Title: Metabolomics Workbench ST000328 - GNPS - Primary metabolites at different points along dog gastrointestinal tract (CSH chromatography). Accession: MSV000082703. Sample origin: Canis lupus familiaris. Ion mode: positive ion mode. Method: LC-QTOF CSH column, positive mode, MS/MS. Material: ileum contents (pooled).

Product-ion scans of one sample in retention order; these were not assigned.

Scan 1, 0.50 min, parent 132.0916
| mz | norm. int. |
| :--- | :--- |
| 104.0472 | 11 |
| 103.9427 | 5 |
| 103.0449 | 5 |
| 86.0901 | 40 |
| 69.0609 | 13 |
| 57.0511 | 9 |
| 56.0409 | 5 |
| 55.0464 | 5 |
| 44.0426 | 100 |
| 43.0478 | 64 |
| 41.0298 | 26 |

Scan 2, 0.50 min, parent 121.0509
| mz | norm. int. |
| :--- | :--- |
| 103.0448 | 6 |
| 102.0381 | 5 |
| 94.0766 | 7 |
| 94.0309 | 92 |
| 91.0423 | 33 |
| 78.0313 | 13 |
| 77.0715 | 8 |
| 77.0305 | 100 |
| 67.0567 | 4 |
| 67.0224 | 35 |
| 66.0354 | 9 |
| 55.0125 | 7 |
| 51.0152 | 7 |

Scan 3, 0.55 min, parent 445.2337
| mz | norm. int. |
| :--- | :--- |
| 267.1696 | 75 |
| 250.1448 | 100 |
| 179.0705 | 18 |
| 137.0603 | 25 |
| 72.0829 | 30 |

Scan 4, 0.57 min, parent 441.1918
| mz | norm. int. |
| :--- | :--- |
| 265.1433 | 13 |
| 248.1146 | 8 |
| 177.0403 | 100 |
| 145.0140 | 29 |

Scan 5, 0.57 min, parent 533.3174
| mz | norm. int. |
| :--- | :--- |
| 480.2667 | 9 |
| 463.2621 | 4 |
| 462.2556 | 100 |
| 337.2415 | 23 |
| 319.2299 | 21 |
| 227.1263 | 4 |
| 126.0112 | 10 |

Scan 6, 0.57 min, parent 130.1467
| mz | norm. int. |
| :--- | :--- |
| 77.0246 | 9 |
| 70.9375 | 6 |
| 70.0595 | 13 |
| 57.0594 | 37 |
| 49.0709 | 7 |
| 41.0297 | 100 |

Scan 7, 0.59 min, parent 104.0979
| mz | norm. int. |
| :--- | :--- |
| 104.0943 | 45 |
| 102.0301 | 6 |
| 88.0297 | 5 |
| 60.0716 | 64 |
| 59.0626 | 8 |
| 58.0574 | 100 |
| 45.0481 | 30 |
| 45.0259 | 32 |
| 44.0458 | 62 |

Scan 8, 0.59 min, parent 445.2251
| mz | norm. int. |
| :--- | :--- |
| 267.2058 | 8 |
| 267.1576 | 65 |
| 250.2737 | 5 |
| 250.1333 | 100 |
| 249.9089 | 7 |
| 249.1438 | 11 |
| 179.0614 | 4 |
| 178.0415 | 5 |
| 165.0720 | 8 |
| 137.0485 | 36 |
| 72.0737 | 35 |

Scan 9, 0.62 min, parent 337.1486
| mz | norm. int. |
| :--- | :--- |
| 307.2707 | 11 |
| 177.0473 | 100 |
| 173.0787 | 6 |
| 164.0944 | 6 |
| 149.0490 | 14 |
| 146.0509 | 6 |
| 145.0858 | 5 |
| 145.0222 | 93 |
| 143.0661 | 6 |
| 127.0405 | 6 |
| 117.0237 | 9 |

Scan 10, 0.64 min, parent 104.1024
| mz | norm. int. |
| :--- | :--- |
| 104.1009 | 23 |
| 60.0762 | 57 |
| 59.0687 | 36 |
| 58.0620 | 18 |
| 45.0683 | 20 |
| 45.0516 | 20 |
| 45.0291 | 100 |
| 44.0665 | 16 |
| 44.0448 | 85 |
| 43.0378 | 13 |

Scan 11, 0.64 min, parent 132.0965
| mz | norm. int. |
| :--- | :--- |
| 128.9212 | 6 |
| 128.0734 | 6 |
| 69.0623 | 8 |
| 67.9806 | 10 |
| 62.9485 | 8 |
| 62.9267 | 41 |
| 57.0510 | 8 |
| 44.0468 | 100 |
| 43.0508 | 45 |

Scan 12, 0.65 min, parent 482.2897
| mz | norm. int. |
| :--- | :--- |
| 464.2680 | 100 |
| 354.1498 | 22 |
| 339.2655 | 66 |
| 321.8666 | 17 |
| 321.2423 | 55 |
| 297.2463 | 19 |
| 229.1534 | 24 |
| 216.1716 | 32 |
| 203.1826 | 28 |
| 177.0371 | 13 |
| 161.1839 | 13 |
| 161.1263 | 17 |
| 135.1034 | 50 |
| 126.0149 | 29 |
| 107.0813 | 20 |
| 86.0935 | 19 |
| 81.0684 | 13 |
| 45.0307 | 33 |

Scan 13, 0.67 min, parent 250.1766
| mz | norm. int. |
| :--- | :--- |
| 207.1712 | 17 |
| 206.1983 | 7 |
| 150.1284 | 11 |
| 138.1349 | 4 |
| 96.0751 | 6 |
| 95.1092 | 5 |
| 84.0783 | 100 |
| 67.0507 | 13 |
| 41.0379 | 6 |

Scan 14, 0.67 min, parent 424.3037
| mz | norm. int. |
| :--- | :--- |
| 371.2564 | 25 |
| 353.2418 | 100 |
| 335.2290 | 57 |
| 325.2498 | 11 |
| 317.2249 | 31 |
| 297.1982 | 10 |
| 279.1646 | 14 |
| 271.1765 | 11 |
| 253.1552 | 17 |
| 245.1544 | 38 |
| 235.1513 | 10 |
| 227.1473 | 9 |
| 225.1220 | 11 |
| 211.1402 | 13 |
| 199.1456 | 14 |
| 183.1082 | 10 |
| 95.0810 | 11 |
| 60.0840 | 10 |

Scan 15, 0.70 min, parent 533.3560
| mz | norm. int. |
| :--- | :--- |
| 533.3543 | 100 |
| 479.3214 | 4 |
| 465.7915 | 2 |
| 462.2693 | 11 |
| 444.2650 | 2 |
| 411.2162 | 3 |
| 395.2037 | 3 |
| 395.1723 | 4 |
| 366.8267 | 3 |
| 365.2227 | 3 |
| 347.2648 | 12 |
| 337.2409 | 4 |
| 319.2321 | 3 |
| 232.0585 | 3 |
| 217.7571 | 3 |
| 182.0675 | 3 |
| 159.1085 | 3 |
| 65.8923 | 2 |

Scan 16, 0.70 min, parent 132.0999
| mz | norm. int. |
| :--- | :--- |
| 115.1340 | 8 |
| 63.0012 | 12 |
| 62.9272 | 100 |
| 43.0548 | 33 |

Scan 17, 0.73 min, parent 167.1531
| mz | norm. int. |
| :--- | :--- |
| 138.1181 | 22 |
| 122.0931 | 77 |
| 120.0813 | 14 |
| 109.0852 | 47 |
| 105.0661 | 18 |
| 94.0637 | 27 |
| 93.0568 | 28 |
| 91.0503 | 20 |
| 84.9836 | 14 |
| 84.9580 | 100 |
| 84.0794 | 99 |
| 82.0634 | 17 |
| 80.0483 | 31 |
| 78.0438 | 17 |
| 67.0538 | 19 |
| 56.0458 | 19 |
| 55.0513 | 42 |
| 40.9710 | 17 |

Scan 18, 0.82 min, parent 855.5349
| mz | norm. int. |
| :--- | :--- |
| 855.5244 | 66 |
| 676.6963 | 4 |
| 519.2986 | 12 |
| 448.2610 | 6 |
| 447.4431 | 5 |
| 447.3831 | 5 |
| 447.2465 | 100 |
| 447.1888 | 5 |
| 429.2392 | 5 |

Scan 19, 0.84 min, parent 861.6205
| mz | norm. int. |
| :--- | :--- |
| 475.3451 | 51 |
| 453.2546 | 97 |
| 435.8143 | 13 |
| 435.3468 | 21 |
| 431.2762 | 9 |
| 417.3398 | 100 |
| 413.2849 | 8 |
| 409.1779 | 79 |
| 399.3247 | 91 |
| 392.7752 | 12 |
| 381.3079 | 32 |
| 373.2709 | 34 |
| 363.3632 | 10 |
| 363.3077 | 23 |
| 355.2661 | 18 |
| 325.2534 | 12 |
| 299.2380 | 10 |
| 285.2532 | 17 |

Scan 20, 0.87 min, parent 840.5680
| mz | norm. int. |
| :--- | :--- |
| 840.5630 | 19 |
| 432.2786 | 56 |
| 431.2773 | 100 |

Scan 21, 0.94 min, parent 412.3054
| mz | norm. int. |
| :--- | :--- |
| 376.2925 | 27 |
| 326.8705 | 11 |
| 320.6726 | 10 |
| 255.0976 | 25 |
| 216.0085 | 11 |
| 207.1747 | 20 |
| 191.1772 | 43 |
| 168.0945 | 10 |
| 144.1003 | 25 |
| 141.0135 | 9 |
| 135.1174 | 100 |
| 121.1071 | 15 |
| 95.0844 | 64 |
| 81.0896 | 11 |
| 81.0700 | 28 |
| 69.0720 | 15 |
| 57.9477 | 17 |

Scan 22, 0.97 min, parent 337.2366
| mz | norm. int. |
| :--- | :--- |
| 337.2372 | 100 |
| 241.1938 | 12 |
| 228.1121 | 14 |
| 203.7630 | 14 |
| 196.2458 | 39 |
| 182.0845 | 11 |
| 166.0090 | 13 |
| 164.1103 | 22 |
| 164.0814 | 80 |
| 159.1685 | 10 |
| 125.0610 | 11 |
| 117.0333 | 40 |
| 112.8406 | 11 |
| 73.9600 | 13 |

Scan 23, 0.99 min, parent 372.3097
| mz | norm. int. |
| :--- | :--- |
| 331.2057 | 4 |
| 304.8751 | 4 |
| 269.2652 | 14 |
| 243.8145 | 6 |
| 193.0115 | 11 |
| 178.0995 | 4 |
| 115.9942 | 4 |
| 115.9694 | 4 |
| 100.9747 | 16 |
| 85.0283 | 100 |
| 77.0365 | 6 |
| 73.0311 | 7 |
| 60.0824 | 8 |
| 57.0672 | 8 |

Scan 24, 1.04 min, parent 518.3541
| mz | norm. int. |
| :--- | :--- |
| 518.3602 | 100 |
| 500.4854 | 4 |
| 500.4095 | 4 |
| 500.3433 | 7 |
| 446.7403 | 3 |
| 441.2385 | 4 |
| 248.9171 | 3 |
| 230.0091 | 3 |
| 184.1288 | 5 |
| 184.0720 | 68 |
| 138.0313 | 14 |
| 104.1078 | 8 |
| 100.0787 | 9 |
| 89.0611 | 9 |

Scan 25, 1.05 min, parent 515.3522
| mz | norm. int. |
| :--- | :--- |
| 515.3480 | 100 |
| 508.5187 | 3 |
| 500.2885 | 3 |
| 497.3474 | 9 |
| 470.5626 | 4 |
| 458.7039 | 3 |
| 448.9042 | 4 |
| 402.2563 | 3 |
| 376.1292 | 4 |
| 327.1497 | 4 |
| 308.9098 | 3 |
| 264.1525 | 5 |
| 229.1603 | 16 |
| 173.1199 | 9 |
| 110.8498 | 3 |
| 64.0651 | 3 |

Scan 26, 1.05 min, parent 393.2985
| mz | norm. int. |
| :--- | :--- |
| 379.3341 | 25 |
| 370.9348 | 21 |
| 366.0979 | 35 |
| 357.3004 | 18 |
| 335.3398 | 48 |
| 335.3049 | 100 |
| 292.9160 | 14 |
| 290.2952 | 23 |
| 290.2444 | 14 |
| 279.7594 | 21 |
| 268.2555 | 46 |
| 259.1426 | 15 |
| 175.0938 | 31 |
| 135.0349 | 14 |
| 131.0867 | 65 |
| 127.8679 | 28 |
| 99.8695 | 15 |
| 83.9639 | 21 |

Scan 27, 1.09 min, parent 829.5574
| mz | norm. int. |
| :--- | :--- |
| 829.5526 | 78 |
| 437.2617 | 100 |
| 415.2745 | 11 |

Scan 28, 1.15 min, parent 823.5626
| mz | norm. int. |
| :--- | :--- |
| 787.4456 | 5 |
| 439.4914 | 4 |
| 431.2728 | 100 |
| 415.2644 | 4 |
| 244.1068 | 4 |
| 244.0597 | 18 |

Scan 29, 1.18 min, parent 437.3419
| mz | norm. int. |
| :--- | :--- |
| 420.3471 | 16 |
| 378.2949 | 52 |
| 359.3091 | 15 |
| 331.9378 | 10 |
| 192.1327 | 11 |
| 185.1316 | 20 |
| 175.1181 | 90 |
| 167.0632 | 17 |
| 158.0908 | 100 |
| 145.1076 | 45 |
| 137.1283 | 41 |
| 125.0928 | 11 |
| 116.0671 | 33 |
| 115.0819 | 63 |
| 112.0825 | 28 |
| 72.0819 | 24 |
| 70.0661 | 31 |
| 68.0515 | 15 |

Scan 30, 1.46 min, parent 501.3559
| mz | norm. int. |
| :--- | :--- |
| 501.3504 | 100 |
| 499.7748 | 3 |
| 483.3571 | 15 |
| 405.1105 | 7 |
| 387.8830 | 3 |
| 373.9390 | 3 |
| 357.3441 | 4 |
| 324.1603 | 9 |
| 321.7810 | 3 |
| 320.2181 | 4 |
| 281.0533 | 3 |
| 274.0154 | 3 |
| 253.1304 | 5 |
| 231.1993 | 3 |
| 170.8993 | 4 |
| 136.0639 | 3 |
| 107.0918 | 6 |
| 55.9621 | 4 |

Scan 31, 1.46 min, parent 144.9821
| mz | norm. int. |
| :--- | :--- |
| 103.9861 | 6 |
| 103.9559 | 31 |
| 100.0475 | 7 |
| 68.0822 | 7 |
| 62.9267 | 100 |
| 57.9343 | 7 |

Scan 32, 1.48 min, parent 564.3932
| mz | norm. int. |
| :--- | :--- |
| 564.3906 | 100 |
| 547.3529 | 15 |
| 473.8203 | 11 |
| 432.0156 | 3 |
| 320.1049 | 2 |
| 291.1293 | 5 |
| 275.1971 | 3 |
| 275.1606 | 4 |
| 275.1152 | 21 |
| 258.1684 | 4 |
| 252.8090 | 3 |
| 233.1107 | 5 |
| 224.2680 | 3 |
| 146.0237 | 12 |
| 120.9591 | 2 |
| 112.0826 | 3 |
| 87.0821 | 7 |
| 59.0525 | 8 |

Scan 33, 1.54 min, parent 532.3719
| mz | norm. int. |
| :--- | :--- |
| 532.3681 | 100 |
| 469.4080 | 6 |
| 359.2584 | 4 |
| 228.2504 | 5 |
| 201.0756 | 5 |
| 184.0756 | 13 |
| 177.1046 | 7 |
| 176.9976 | 26 |
| 149.1361 | 10 |
| 137.1340 | 4 |
| 106.0718 | 6 |
| 100.1040 | 6 |
| 100.0823 | 22 |
| 95.0881 | 6 |
| 90.0005 | 10 |
| 81.0717 | 12 |
| 60.0834 | 10 |
| 45.0354 | 10 |

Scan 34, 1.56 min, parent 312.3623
| mz | norm. int. |
| :--- | :--- |
| 312.3653 | 100 |
| 309.7387 | 5 |
| 211.9676 | 5 |
| 186.2274 | 20 |
| 172.1965 | 9 |
| 165.1145 | 21 |
| 101.0266 | 6 |
| 85.1113 | 10 |
| 70.0033 | 6 |
| 59.9540 | 5 |
| 58.0623 | 18 |
| 57.0758 | 13 |
| 46.0624 | 11 |
| 43.0528 | 5 |

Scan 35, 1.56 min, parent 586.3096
| mz | norm. int. |
| :--- | :--- |
| 518.3204 | 99 |
| 460.2505 | 21 |
| 459.3218 | 13 |
| 459.2471 | 100 |
| 437.2016 | 12 |
| 146.9810 | 6 |
| 104.1069 | 73 |
| 86.0950 | 10 |

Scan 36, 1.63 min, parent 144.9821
| mz | norm. int. |
| :--- | :--- |
| 111.9167 | 8 |
| 103.9514 | 34 |
| 95.0327 | 8 |
| 65.0560 | 9 |
| 62.9305 | 100 |
| 57.0673 | 9 |
| 55.9662 | 8 |
| 43.0527 | 39 |

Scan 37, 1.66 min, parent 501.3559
| mz | norm. int. |
| :--- | :--- |
| 501.3552 | 100 |
| 498.2099 | 4 |
| 459.2254 | 11 |
| 446.0479 | 5 |
| 432.9352 | 5 |
| 432.7822 | 5 |
| 423.4504 | 5 |
| 345.7565 | 4 |
| 326.8401 | 5 |
| 325.9478 | 6 |
| 321.3596 | 5 |
| 285.7091 | 5 |
| 243.8574 | 5 |
| 217.9889 | 5 |
| 159.8284 | 5 |
| 96.0758 | 15 |
| 89.0577 | 13 |
| 59.0492 | 6 |

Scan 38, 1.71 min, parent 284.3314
| mz | norm. int. |
| :--- | :--- |
| 284.3330 | 100 |
| 272.0983 | 9 |
| 261.1163 | 5 |
| 247.1816 | 5 |
| 231.8181 | 4 |
| 224.8006 | 4 |
| 201.9665 | 4 |
| 159.0198 | 4 |
| 93.9667 | 4 |
| 71.0903 | 12 |
| 60.0819 | 21 |
| 43.0547 | 7 |

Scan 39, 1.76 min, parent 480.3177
| mz | norm. int. |
| :--- | :--- |
| 424.6596 | 5 |
| 342.0172 | 6 |
| 339.2875 | 41 |
| 322.1982 | 8 |
| 240.0908 | 4 |
| 195.1279 | 28 |
| 187.1190 | 7 |
| 184.0796 | 21 |
| 166.0600 | 4 |
| 133.9228 | 7 |
| 109.0972 | 12 |
| 104.1334 | 13 |
| 104.1074 | 100 |
| 81.0747 | 5 |
| 69.0725 | 7 |
| 44.0503 | 18 |

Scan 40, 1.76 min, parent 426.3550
| mz | norm. int. |
| :--- | :--- |
| 367.2827 | 11 |
| 221.2234 | 6 |
| 153.1323 | 7 |
| 144.1032 | 17 |
| 87.0411 | 5 |
| 85.1141 | 7 |
| 85.0290 | 100 |
| 83.0904 | 4 |
| 79.0592 | 12 |
| 67.0510 | 4 |
| 60.0837 | 22 |
| 57.0757 | 9 |

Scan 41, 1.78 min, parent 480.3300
| mz | norm. int. |
| :--- | :--- |
| 339.9917 | 21 |
| 339.2833 | 69 |
| 339.0497 | 12 |
| 319.9583 | 22 |
| 308.2932 | 36 |
| 263.7030 | 22 |
| 240.1508 | 18 |
| 240.1015 | 100 |
| 184.0688 | 51 |
| 181.0251 | 20 |
| 166.0627 | 35 |
| 163.1250 | 35 |
| 104.1119 | 98 |
| 86.0962 | 35 |
| 83.1101 | 18 |
| 83.0833 | 51 |
| 81.0764 | 16 |
| 59.0524 | 14 |

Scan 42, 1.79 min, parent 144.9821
| mz | norm. int. |
| :--- | :--- |
| 119.0265 | 10 |
| 116.0633 | 7 |
| 97.9376 | 8 |
| 85.0413 | 10 |
| 62.9514 | 13 |
| 62.9265 | 100 |
| 44.9749 | 8 |

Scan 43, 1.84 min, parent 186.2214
| mz | norm. int. |
| :--- | :--- |
| 168.0472 | 10 |
| 150.0351 | 14 |
| 106.0658 | 100 |
| 93.0566 | 42 |
| 71.0853 | 6 |
| 57.0712 | 5 |
| 46.0663 | 15 |
| 43.0562 | 5 |

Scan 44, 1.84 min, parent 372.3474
| mz | norm. int. |
| :--- | :--- |
| 372.3468 | 5 |
| 283.2642 | 100 |
| 109.1052 | 4 |
| 106.0665 | 4 |
| 95.0899 | 6 |
| 81.0708 | 11 |
| 71.0870 | 17 |
| 57.0723 | 9 |

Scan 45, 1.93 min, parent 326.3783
| mz | norm. int. |
| :--- | :--- |
| 326.3792 | 100 |
| 211.2709 | 1 |
| 186.2221 | 34 |
| 184.2098 | 2 |
| 85.1014 | 5 |
| 58.0636 | 3 |
| 57.0708 | 3 |
| 43.0552 | 10 |
| 41.0406 | 2 |

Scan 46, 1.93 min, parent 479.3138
| mz | norm. int. |
| :--- | :--- |
| 448.0033 | 98 |
| 443.4459 | 20 |
| 443.3955 | 59 |
| 395.2605 | 30 |
| 376.2198 | 22 |
| 344.3908 | 22 |
| 325.1541 | 100 |
| 278.9343 | 22 |
| 201.8175 | 26 |
| 197.9571 | 22 |
| 159.1907 | 19 |
| 149.0942 | 21 |
| 85.0252 | 32 |

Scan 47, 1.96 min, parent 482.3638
| mz | norm. int. |
| :--- | :--- |
| 405.8481 | 7 |
| 403.8950 | 8 |
| 396.9756 | 9 |
| 344.1675 | 11 |
| 241.0754 | 12 |
| 209.8734 | 7 |
| 183.9497 | 14 |
| 172.1251 | 8 |
| 133.0744 | 27 |
| 125.0245 | 21 |
| 124.9983 | 48 |
| 104.1337 | 14 |
| 104.1075 | 100 |
| 97.9841 | 8 |
| 89.0618 | 12 |
| 77.0288 | 7 |
| 73.0685 | 41 |
| 45.0344 | 7 |

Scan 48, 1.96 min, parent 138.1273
| mz | norm. int. |
| :--- | :--- |
| 122.2364 | 38 |
| 112.9703 | 59 |
| 101.4889 | 45 |
| 97.4221 | 38 |
| 82.7193 | 37 |
| 75.2845 | 56 |
| 75.0628 | 39 |
| 69.1227 | 59 |
| 65.7725 | 100 |
| 54.9225 | 41 |
| 52.4123 | 52 |
| 50.5600 | 35 |
| 50.5478 | 45 |
| 44.7842 | 35 |
| 44.2131 | 60 |

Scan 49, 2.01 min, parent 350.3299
| mz | norm. int. |
| :--- | :--- |
| 346.8758 | 7 |
| 338.7213 | 23 |
| 291.1802 | 12 |
| 282.9097 | 7 |
| 267.3058 | 10 |
| 247.9214 | 16 |
| 242.9300 | 6 |
| 210.7646 | 10 |
| 205.1322 | 6 |
| 181.0240 | 6 |
| 143.1153 | 8 |
| 123.0579 | 6 |
| 115.0921 | 31 |
| 115.0532 | 8 |
| 94.9153 | 6 |
| 84.0813 | 100 |
| 59.0798 | 6 |
| 59.0322 | 19 |

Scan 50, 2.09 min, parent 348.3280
| mz | norm. int. |
| :--- | :--- |
| 348.3283 | 100 |
| 305.2990 | 14 |
| 304.2989 | 22 |
| 272.1378 | 4 |
| 261.8498 | 4 |
| 226.1621 | 6 |
| 219.0162 | 4 |
| 195.0166 | 4 |
| 169.9318 | 4 |
| 120.9897 | 4 |
| 93.0571 | 11 |
| 87.0926 | 4 |
| 87.0409 | 21 |

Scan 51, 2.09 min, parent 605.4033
| mz | norm. int. |
| :--- | :--- |
| 563.0416 | 7 |
| 524.1154 | 4 |
| 477.2047 | 4 |
| 426.3423 | 6 |
| 383.9461 | 4 |
| 279.3370 | 5 |
| 276.8752 | 4 |
| 265.8056 | 4 |
| 166.0363 | 9 |
| 165.2104 | 5 |
| 165.1523 | 6 |
| 165.0908 | 100 |
| 158.9675 | 14 |
| 119.9783 | 7 |
| 106.1237 | 4 |

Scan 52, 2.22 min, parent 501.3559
| mz | norm. int. |
| :--- | :--- |
| 501.3604 | 100 |
| 483.2975 | 3 |
| 473.8503 | 4 |
| 470.4411 | 2 |
| 457.2290 | 2 |
| 294.9478 | 2 |
| 293.8147 | 4 |
| 260.2443 | 2 |
| 200.1611 | 3 |
| 176.0456 | 3 |
| 175.9444 | 3 |
| 165.1882 | 3 |
| 165.0902 | 15 |
| 151.0502 | 3 |
| 140.1785 | 4 |
| 108.0676 | 2 |
| 87.0632 | 6 |
| 70.1030 | 16 |

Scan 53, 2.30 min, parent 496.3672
| mz | norm. int. |
| :--- | :--- |
| 457.3903 | 19 |
| 351.6881 | 9 |
| 342.1347 | 11 |
| 287.8979 | 10 |
| 281.9353 | 9 |
| 268.9146 | 10 |
| 254.3111 | 9 |
| 244.8738 | 10 |
| 184.0756 | 67 |
| 125.0402 | 15 |
| 124.9938 | 58 |
| 105.1327 | 9 |
| 104.1357 | 16 |
| 104.1073 | 100 |
| 99.8888 | 8 |
| 73.0145 | 10 |
| 55.9926 | 12 |
| 55.9669 | 31 |

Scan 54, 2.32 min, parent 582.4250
| mz | norm. int. |
| :--- | :--- |
| 525.3740 | 4 |
| 524.4599 | 9 |
| 524.3695 | 100 |
| 506.3657 | 19 |
| 341.3063 | 8 |
| 184.0726 | 80 |
| 104.1077 | 72 |

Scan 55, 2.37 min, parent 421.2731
| mz | norm. int. |
| :--- | :--- |
| 379.8512 | 11 |
| 362.3683 | 11 |
| 322.0096 | 8 |
| 155.0646 | 11 |
| 155.0087 | 99 |
| 123.1353 | 21 |
| 99.1237 | 16 |
| 98.9803 | 51 |
| 97.0981 | 12 |
| 95.0827 | 40 |
| 83.0826 | 49 |
| 81.0696 | 12 |
| 80.9431 | 15 |
| 71.0862 | 100 |
| 67.0574 | 25 |
| 57.0675 | 11 |
| 56.9066 | 8 |
| 55.0524 | 9 |

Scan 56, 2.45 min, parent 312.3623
| mz | norm. int. |
| :--- | :--- |
| 312.3610 | 100 |
| 219.1680 | 4 |
| 156.8864 | 3 |
| 123.1600 | 2 |
| 117.8511 | 3 |
| 99.0756 | 11 |
| 87.8983 | 3 |
| 60.0794 | 20 |

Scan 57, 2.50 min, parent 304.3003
| mz | norm. int. |
| :--- | :--- |
| 280.1920 | 8 |
| 247.1421 | 17 |
| 247.1111 | 15 |
| 212.1765 | 8 |
| 190.0605 | 14 |
| 119.9370 | 9 |
| 113.9676 | 7 |
| 101.0153 | 7 |
| 80.0478 | 100 |
| 58.0684 | 7 |
| 55.0635 | 9 |

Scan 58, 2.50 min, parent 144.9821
| mz | norm. int. |
| :--- | :--- |
| 130.1521 | 10 |
| 103.9517 | 17 |
| 88.9303 | 10 |
| 62.9483 | 19 |
| 62.9291 | 100 |
| 43.0291 | 55 |
| 40.9686 | 41 |

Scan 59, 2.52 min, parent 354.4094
| mz | norm. int. |
| :--- | :--- |
| 354.4123 | 100 |
| 320.6598 | 1 |
| 237.7450 | 1 |
| 233.8547 | 2 |
| 223.0948 | 6 |
| 214.2502 | 12 |
| 212.2269 | 4 |
| 203.1139 | 3 |
| 186.7728 | 2 |
| 186.2190 | 33 |
| 112.0996 | 6 |
| 93.0686 | 2 |
| 85.0812 | 10 |
| 84.0811 | 4 |
| 78.0713 | 1 |
| 71.0873 | 3 |
| 47.0616 | 2 |
| 46.0749 | 4 |

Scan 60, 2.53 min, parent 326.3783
| mz | norm. int. |
| :--- | :--- |
| 326.3796 | 100 |
| 302.8832 | 2 |
| 274.7148 | 2 |
| 187.2144 | 3 |
| 186.2202 | 35 |
| 180.1604 | 6 |
| 160.9733 | 2 |
| 121.1289 | 2 |
| 121.1000 | 3 |
| 99.1320 | 3 |
| 99.1145 | 5 |
| 89.8918 | 2 |
| 77.0696 | 2 |
| 63.0673 | 4 |
| 62.0587 | 20 |
| 57.0712 | 19 |
| 46.0728 | 7 |

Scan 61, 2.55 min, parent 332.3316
| mz | norm. int. |
| :--- | :--- |
| 332.3345 | 100 |
| 328.1292 | 5 |
| 326.1138 | 5 |
| 311.6927 | 5 |
| 310.0619 | 4 |
| 265.9839 | 6 |
| 233.8049 | 7 |
| 229.9901 | 7 |
| 212.1182 | 5 |
| 178.8135 | 5 |
| 174.9784 | 4 |
| 111.1247 | 7 |
| 96.0766 | 21 |
| 80.0495 | 44 |
| 71.0915 | 20 |
| 51.9009 | 6 |

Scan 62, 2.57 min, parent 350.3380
| mz | norm. int. |
| :--- | :--- |
| 350.3363 | 100 |
| 333.3221 | 23 |
| 298.0052 | 12 |
| 267.1581 | 11 |
| 267.1259 | 29 |
| 171.1055 | 13 |
| 137.0557 | 14 |
| 115.0615 | 13 |
| 111.0819 | 31 |
| 98.0920 | 15 |
| 89.0839 | 11 |
| 89.0561 | 45 |
| 87.0594 | 40 |
| 84.0794 | 41 |
| 80.0517 | 14 |
| 69.0688 | 29 |
| 67.0547 | 14 |
| 57.0686 | 26 |

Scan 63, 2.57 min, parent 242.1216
| mz | norm. int. |
| :--- | :--- |
| 228.0663 | 4 |
| 214.0804 | 18 |
| 192.1806 | 5 |
| 175.1689 | 4 |
| 173.7945 | 5 |
| 163.0334 | 5 |
| 122.8350 | 5 |
| 106.0650 | 100 |
| 93.0745 | 10 |
| 93.0520 | 40 |
| 80.0473 | 30 |
| 77.0038 | 21 |
| 43.0160 | 13 |

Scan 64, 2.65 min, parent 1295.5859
| mz | norm. int. |
| :--- | :--- |
| 1003.0948 | 4 |
| 977.9351 | 5 |
| 977.4252 | 19 |
| 660.3638 | 5 |
| 660.3000 | 12 |
| 659.5404 | 5 |
| 659.2855 | 100 |
| 655.3271 | 5 |
| 264.8852 | 5 |

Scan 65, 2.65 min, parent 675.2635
| mz | norm. int. |
| :--- | :--- |
| 675.2575 | 100 |
| 558.1972 | 5 |
| 499.1169 | 5 |
| 409.1758 | 6 |
| 388.1059 | 5 |
| 372.9247 | 5 |
| 372.8629 | 5 |
| 303.9026 | 6 |
| 280.0191 | 6 |
| 275.8915 | 6 |
| 251.7768 | 5 |
| 236.7536 | 5 |
| 218.9142 | 6 |
| 200.0941 | 5 |
| 157.1815 | 5 |
| 131.1561 | 5 |
| 65.9448 | 5 |
| 62.9624 | 5 |

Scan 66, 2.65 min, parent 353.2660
| mz | norm. int. |
| :--- | :--- |
| 346.8672 | 4 |
| 256.1182 | 6 |
| 200.0751 | 23 |
| 173.1218 | 6 |
| 125.0961 | 7 |
| 123.0811 | 4 |
| 123.0386 | 21 |
| 90.9803 | 14 |
| 85.1124 | 6 |
| 85.0863 | 22 |
| 84.1189 | 13 |
| 84.0823 | 100 |

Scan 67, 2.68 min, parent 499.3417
| mz | norm. int. |
| :--- | :--- |
| 499.3346 | 100 |
| 497.5798 | 3 |
| 483.0024 | 5 |
| 481.3195 | 16 |
| 436.7098 | 2 |
| 430.1318 | 2 |
| 424.3608 | 3 |
| 413.9536 | 2 |
| 330.2767 | 4 |
| 325.3762 | 5 |
| 307.2569 | 3 |
| 292.9190 | 4 |
| 283.9254 | 2 |
| 204.8439 | 2 |
| 202.0015 | 3 |
| 164.8115 | 2 |
| 112.1353 | 2 |
| 95.0834 | 3 |

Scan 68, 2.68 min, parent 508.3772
| mz | norm. int. |
| :--- | :--- |
| 508.3825 | 87 |
| 413.1126 | 12 |
| 323.1497 | 13 |
| 296.8289 | 18 |
| 249.9240 | 12 |
| 240.1066 | 37 |
| 202.9988 | 16 |
| 184.1978 | 20 |
| 184.1436 | 14 |
| 184.1015 | 50 |
| 184.0676 | 100 |
| 181.0300 | 28 |
| 124.9983 | 29 |
| 97.0990 | 16 |
| 91.0988 | 11 |
| 86.0975 | 44 |
| 59.9598 | 23 |
| 57.0711 | 88 |

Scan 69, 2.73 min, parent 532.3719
| mz | norm. int. |
| :--- | :--- |
| 473.4977 | 5 |
| 473.3022 | 100 |
| 450.4932 | 6 |
| 123.0839 | 9 |
| 104.1080 | 67 |
| 86.0961 | 20 |
| 71.0827 | 13 |
| 60.0817 | 8 |

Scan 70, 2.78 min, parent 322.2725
| mz | norm. int. |
| :--- | :--- |
| 296.2315 | 12 |
| 286.8408 | 12 |
| 241.7827 | 13 |
| 235.1476 | 12 |
| 215.1737 | 40 |
| 156.9401 | 23 |
| 135.1146 | 26 |
| 129.8328 | 11 |
| 105.8626 | 13 |
| 97.9669 | 12 |
| 81.0675 | 25 |
| 79.1094 | 12 |
| 79.0514 | 100 |
| 74.9339 | 14 |
| 71.0883 | 11 |
| 69.0730 | 90 |
| 67.0590 | 16 |
| 41.0189 | 11 |

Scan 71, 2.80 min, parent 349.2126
| mz | norm. int. |
| :--- | :--- |
| 333.1835 | 26 |
| 324.7166 | 21 |
| 316.7139 | 21 |
| 267.1082 | 21 |
| 250.8967 | 27 |
| 224.9123 | 22 |
| 179.1462 | 100 |
| 90.9401 | 20 |
| 87.0864 | 33 |
| 87.0646 | 49 |
| 85.1014 | 48 |
| 78.0354 | 20 |
| 54.9779 | 20 |

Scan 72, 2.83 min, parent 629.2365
| mz | norm. int. |
| :--- | :--- |
| 356.8434 | 4 |
| 344.1048 | 7 |
| 343.1851 | 5 |
| 343.1018 | 43 |
| 331.1935 | 6 |
| 331.1037 | 100 |
| 330.0868 | 5 |
| 253.2444 | 5 |

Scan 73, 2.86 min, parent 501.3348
| mz | norm. int. |
| :--- | :--- |
| 483.3055 | 45 |
| 438.4379 | 24 |
| 396.0504 | 28 |
| 393.6849 | 28 |
| 384.9944 | 24 |
| 382.8291 | 44 |
| 352.3240 | 24 |
| 310.9477 | 42 |
| 287.9855 | 33 |
| 273.2751 | 35 |
| 250.8968 | 25 |
| 192.2245 | 34 |
| 183.0996 | 82 |
| 176.9839 | 39 |
| 136.1200 | 25 |
| 95.0418 | 100 |
| 72.9356 | 27 |
| 69.0685 | 24 |

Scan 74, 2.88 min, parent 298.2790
| mz | norm. int. |
| :--- | :--- |
| 267.2967 | 11 |
| 267.2495 | 18 |
| 239.1212 | 21 |
| 225.1349 | 8 |
| 225.0999 | 18 |
| 158.1557 | 15 |
| 144.1704 | 100 |
| 74.0624 | 43 |
| 58.0275 | 15 |
| 44.0456 | 22 |
